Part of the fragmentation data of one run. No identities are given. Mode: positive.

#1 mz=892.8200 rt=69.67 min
mz;rel. int.
578.5610;0.41
579.5383;0.39
590.5555;0.17
591.5734;0.44
592.5605;0.91
593.5747;1.00
604.5818;0.25
605.5712;0.35
606.5890;0.17
607.5934;0.18
618.5793;0.27
619.5764;0.35
875.8462;0.46
892.8156;0.19

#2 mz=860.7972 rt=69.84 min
mz;rel. int.
184.0718;1.00
185.0753;0.19
186.0760;0.06
207.9963;0.02
236.0278;0.04
283.0164;0.15
578.5143;0.03

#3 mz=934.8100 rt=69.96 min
mz;rel. int.
604.6662;0.19
605.5358;0.23
606.7092;0.33
607.7090;0.22
625.5712;0.37
633.6876;0.28
634.7186;0.55
635.7127;0.27
649.6204;0.98
650.5623;0.34
651.6961;0.20
653.6232;1.00
678.6307;0.22
917.9935;0.41

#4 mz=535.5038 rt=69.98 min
mz;rel. int.
121.0618;0.19
123.0413;0.17
155.1779;0.17
163.1623;0.15
237.2293;0.24
263.3160;0.18
281.2171;0.93
289.2924;0.56
295.2274;0.24
307.2975;0.97
503.1298;0.37
517.5242;0.19
519.0659;1.00
526.8662;0.21

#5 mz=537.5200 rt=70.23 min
mz;rel. int.
127.1286;0.06
141.0461;0.07
155.1073;0.12
169.1518;0.10
225.2730;0.13
263.2379;0.09
281.2117;0.57
282.1898;0.18
297.3696;0.19
504.2497;0.23
505.1563;0.09
519.2745;0.19
520.1943;1.00
521.1875;0.37

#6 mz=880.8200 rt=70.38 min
mz;rel. int.
551.5488;0.08
552.5536;0.20
553.5669;0.18
577.5933;0.20
578.5988;0.68
579.5822;0.90
580.5765;0.50
581.5662;0.51
605.5945;0.21
606.6068;0.79
607.5816;1.00
608.2608;0.04
635.6155;0.03
863.8424;0.18

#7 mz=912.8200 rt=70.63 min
mz;rel. int.
283.0070;0.44
283.9803;0.12
565.6630;0.09
567.5639;0.09
626.7020;0.14
627.7883;0.19
628.6694;0.11
629.7106;0.23
630.5960;0.35
651.5850;0.18
652.5743;0.85
653.7991;0.09
895.8690;0.50
912.8158;1.00

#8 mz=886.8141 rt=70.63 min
mz;rel. int.
150.8639;0.06
184.0716;0.60
185.0746;0.07
283.0167;1.00
284.0226;0.08
346.0979;0.06
412.6783;0.07
536.6652;0.06
560.0007;0.06
580.5321;0.08
604.5269;0.07
605.5355;0.14
630.5425;0.05
645.5177;0.06

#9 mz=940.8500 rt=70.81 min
mz;rel. int.
591.6918;0.10
592.6718;0.17
593.5855;0.14
613.7070;0.13
619.6843;0.12
639.4807;0.07
640.6854;0.13
641.5475;0.09
653.7255;0.09
655.7238;0.09
658.8654;0.08
922.8367;0.18
923.9664;1.00
940.8394;0.19

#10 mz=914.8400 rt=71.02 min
mz;rel. int.
317.2771;0.26
565.9675;0.13
577.4891;0.20
591.8020;0.21
593.6908;0.24
608.6981;0.18
629.9397;0.17
630.7675;0.30
631.6801;0.22
632.7555;0.43
653.7131;0.27
654.6475;0.56
897.1417;0.55
897.8885;1.00

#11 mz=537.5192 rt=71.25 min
mz;rel. int.
99.1099;0.09
127.1505;0.11
141.1243;0.17
155.1875;0.28
169.1095;0.21
183.1474;0.11
225.2064;0.42
239.1782;0.15
263.2851;0.24
281.2475;1.00
297.2286;0.29
504.0793;0.08
519.9756;0.35
521.0634;0.13

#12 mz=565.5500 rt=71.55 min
mz;rel. int.
127.1200;0.15
141.1327;0.12
155.0987;0.14
169.2176;0.23
197.1575;0.16
225.2305;0.15
239.2307;0.25
253.2281;0.27
281.2692;0.37
282.3268;0.13
291.3023;0.22
297.2361;0.20
309.1400;1.00
547.5472;0.14

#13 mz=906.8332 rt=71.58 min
mz;rel. int.
523.5243;0.10
551.5377;0.26
577.5729;0.14
579.5778;0.36
605.6161;1.00
606.5764;0.03
607.6135;0.29
633.6272;0.82
661.6583;0.10
889.8703;0.16

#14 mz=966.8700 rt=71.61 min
mz;rel. int.
619.7378;0.19
620.6723;0.29
621.7316;0.30
636.8314;0.05
639.5638;0.06
653.6068;0.05
681.6932;0.08
683.7214;0.07
684.5632;0.05
710.6301;0.08
881.7987;0.12
907.9151;0.04
948.8780;0.17
949.9185;1.00

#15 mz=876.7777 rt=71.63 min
mz;rel. int.
575.5588;0.04
577.5685;1.00
579.5718;0.02
603.5767;0.43
605.5996;0.04
859.8433;0.15

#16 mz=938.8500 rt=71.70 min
mz;rel. int.
593.6940;0.50
600.5869;0.17
625.6082;0.17
626.5809;0.20
627.5915;0.17
628.6401;0.33
634.6514;0.13
653.6368;0.37
654.5840;0.60
655.6356;0.26
656.6504;1.00
678.6155;0.33
682.6888;0.16
921.8645;0.35

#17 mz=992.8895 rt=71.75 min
mz;rel. int.
623.5511;0.03
624.6162;0.02
635.6434;0.05
645.7593;0.14
651.6431;0.05
691.8519;0.03
693.6918;0.08
706.6099;0.02
721.6611;0.07
856.6898;0.02
907.7946;0.06
908.8506;0.03
974.8141;0.06
976.0009;1.00

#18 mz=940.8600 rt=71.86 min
mz;rel. int.
591.7267;0.26
593.6319;0.14
594.6702;0.21
595.6518;0.19
653.7928;0.09
655.6800;0.11
656.7350;0.08
680.7197;0.13
782.8857;0.11
855.9606;0.22
885.4626;0.11
905.4894;0.12
922.6819;0.23
923.8959;1.00

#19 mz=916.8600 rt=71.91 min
mz;rel. int.
603.5817;0.29
605.7928;0.16
615.6439;0.42
617.5760;1.00
631.6930;0.29
632.6458;0.28
634.7037;0.67
656.6434;0.17
660.7560;0.52
674.8745;0.16
744.7770;0.15
894.1521;0.14
899.0460;0.47
899.9147;0.67

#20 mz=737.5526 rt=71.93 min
mz;rel. int.
184.1536;0.13
263.1937;1.00
455.3950;0.12
473.3639;0.14
583.6943;0.22
591.6642;0.17
601.4827;0.18
613.6785;0.28
663.5526;0.28
664.6452;0.33
677.6437;0.12
719.1926;0.17
719.8046;0.41
720.5787;0.69

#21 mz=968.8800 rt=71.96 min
mz;rel. int.
341.2349;0.13
619.5731;0.13
621.7874;0.43
641.6062;0.31
645.6672;0.13
659.7026;0.19
665.6337;0.15
687.7956;0.21
857.0320;0.12
883.9565;0.18
908.5865;0.23
926.8315;0.13
950.8523;0.26
951.8942;1.00

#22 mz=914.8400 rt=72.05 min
mz;rel. int.
283.0616;0.77
511.3091;0.22
603.4651;0.39
604.6501;0.24
605.4352;0.20
629.7223;0.80
630.6318;0.63
631.6168;0.36
632.7812;0.51
654.5163;1.00
655.4235;0.21
829.8860;0.20
830.9467;0.22
897.0310;0.31

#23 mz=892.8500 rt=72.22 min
mz;rel. int.
563.6448;0.12
564.6807;0.19
565.6067;0.25
577.5602;0.10
579.6165;0.17
591.5695;0.72
592.6433;0.51
593.6839;1.00
605.6188;0.52
618.7292;0.17
619.6880;0.52
756.6395;0.11
761.7450;0.35
875.8911;0.49

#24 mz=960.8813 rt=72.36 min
mz;rel. int.
549.5978;0.04
577.5555;1.00
603.6759;0.02
605.6165;0.25
633.6252;0.15
659.6495;0.20
661.6620;0.95
687.6960;0.79
715.7112;0.04
943.9399;0.40
960.8743;0.03

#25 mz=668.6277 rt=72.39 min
mz;rel. int.
283.2798;0.19
284.2261;0.04
311.2820;0.31
369.4312;0.08
544.6094;0.06
592.5140;0.03
594.8420;0.03
613.5101;0.03
625.5362;0.03
650.6557;1.00
651.5316;0.07
652.4539;0.04
659.6316;0.06
660.2669;0.05

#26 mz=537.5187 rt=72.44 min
mz;rel. int.
141.1859;0.14
155.2014;0.19
169.1774;0.17
225.1605;0.39
263.2669;0.23
281.3040;0.98
282.1080;0.13
297.3087;0.22
504.1559;0.26
505.1564;0.25
519.4601;0.30
520.1711;1.00
521.1347;0.45
528.5835;0.12

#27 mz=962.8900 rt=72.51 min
mz;rel. int.
577.5567;0.31
578.5590;0.70
579.5709;0.63
605.5836;0.15
606.6100;0.29
607.5693;0.25
635.7111;0.14
660.6829;0.24
661.6578;0.43
662.6740;0.82
663.6575;1.00
688.6478;0.48
689.6817;0.73
945.9412;0.65

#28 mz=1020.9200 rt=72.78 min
mz;rel. int.
302.1754;0.02
637.6425;0.03
651.6332;0.02
663.7014;0.12
673.6552;0.38
674.8096;0.05
689.9891;0.02
721.7117;0.12
884.9305;0.04
935.8773;0.05
1003.9921;1.00

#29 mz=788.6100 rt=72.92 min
mz;rel. int.
184.0000;1.00
184.9443;0.06
504.3944;0.02
603.5394;0.26
647.6738;0.03
729.5667;0.04
745.5904;0.02
770.6196;0.04
771.7106;0.03

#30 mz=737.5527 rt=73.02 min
mz;rel. int.
184.0822;0.30
249.2587;0.13
263.2764;1.00
349.4127;0.13
369.4438;0.19
467.2778;0.15
475.3805;0.24
591.8551;0.29
601.6602;0.26
613.5992;0.27
663.5461;0.74
701.6181;0.13
719.7529;0.56
720.6765;0.41

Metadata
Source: Homo sapiens
Acquired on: LTQ Orbitrap Velos
Study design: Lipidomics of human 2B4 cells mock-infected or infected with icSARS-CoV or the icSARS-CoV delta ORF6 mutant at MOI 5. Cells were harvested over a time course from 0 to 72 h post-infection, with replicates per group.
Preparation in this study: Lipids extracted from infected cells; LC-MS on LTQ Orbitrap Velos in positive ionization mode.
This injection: strain: 2B4; material: cells; dose: MOI 5; time: 72 h post-infection; treatment: icSARS-CoV delta ORF6 mutant infection; method: lipidomics, positive ionization, LTQ Orbitrap Velos
Data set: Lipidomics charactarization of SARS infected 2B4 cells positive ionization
